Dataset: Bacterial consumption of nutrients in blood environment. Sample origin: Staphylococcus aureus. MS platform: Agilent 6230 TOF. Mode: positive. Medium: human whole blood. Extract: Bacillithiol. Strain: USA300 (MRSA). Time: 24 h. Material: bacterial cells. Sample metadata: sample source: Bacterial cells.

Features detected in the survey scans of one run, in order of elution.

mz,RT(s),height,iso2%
458.370,9,1.0e4,-
580.338,9,9.6e3,-
371.270,9,8.4e3,-
339.203,14,8.3e3,-
401.131,21,9.6e3,-
260.172,22,8.4e3,-
356.129,22,7.8e3,-
369.271,24,1.0e4,-
164.094,24,9.0e3,-
174.138,25,9.8e3,-
413.307,26,1.4e4,-
426.217,26,8.4e3,-
575.417,27,9.8e3,-
588.547,27,9.6e3,-
197.157,27,9.1e3,-
166.105,27,7.9e3,-
381.202,27,7.7e3,-
241.108,29,7.7e3,-
394.250,30,1.2e4,-
426.212,30,7.9e3,-
576.494,31,1.0e4,-
339.207,32,9.9e3,-
174.134,36,9.6e3,-
701.381,36,9.2e3,-
556.431,36,8.0e3,-
497.265,37,8.2e3,-
881.278,39,1.4e4,-
539.371,39,1.3e4,-
181.114,39,9.2e3,-
424.286,39,7.8e3,-
539.362,40,1.2e4,-
392.290,40,9.3e3,-
164.090,41,8.8e3,-
408.352,42,1.4e4,-
413.307,42,1.4e4,-
426.223,42,8.2e3,-
289.992,45,1.0e4,-
403.231,45,9.5e3,-
381.208,45,7.9e3,-
364.330,45,7.7e3,-
206.145,45,7.7e3,-
701.334,46,8.0e3,-
197.148,46,8.0e3,-
248.964,47,1.6e4,-
249.057,48,8.0e3,-
438.031,48,7.7e3,-
816.697,49,1.4e4,-
788.663,49,1.3e4,-
454.005,49,1.1e4,-
232.990,49,8.1e3,-
447.339,50,2.8e4,-
319.246,50,9.9e3,-
460.311,50,8.3e3,-
448.335,51,9.6e3,-
434.323,51,7.7e3,-
881.359,52,1.4e4,-
241.114,52,1.0e4,-
667.692,52,8.9e3,-
492.319,52,7.9e3,-
174.142,53,1.1e4,-
232.032,53,1.1e4,-
607.351,53,9.9e3,-
291.973,53,9.2e3,-
293.182,53,8.2e3,-
539.354,54,1.7e4,-
540.337,54,1.3e4,-
426.210,54,1.1e4,-
458.370,54,1.1e4,-
466.347,54,8.2e3,-
371.276,55,7.8e3,-
189.058,56,7.9e3,-
745.600,57,1.3e4,-
541.245,57,1.2e4,-
108.081,57,1.0e4,-
604.453,58,1.6e4,-
179.161,58,1.5e4,-
660.427,58,1.3e4,-
750.470,58,1.2e4,-
518.350,59,4.5e4,-
718.352,60,5.1e4,-
696.348,60,5.1e4,-
422.223,60,5.0e4,-
504.331,60,4.9e4,-
377.328,60,4.8e4,-
459.314,60,4.2e4,-
447.344,60,3.9e4,-
660.312,60,3.7e4,-
421.353,60,3.4e4,-
174.135,60,3.1e4,-
538.392,60,2.9e4,-
475.315,60,2.8e4,-
701.342,60,2.8e4,-
553.383,60,2.6e4,-
419.320,60,2.0e4,-
401.129,60,1.5e4,-
528.328,60,1.3e4,-
151.110,60,1.3e4,-
695.353,60,3.7e4,-
407.334,60,3.2e4,-
766.465,60,3.0e4,-
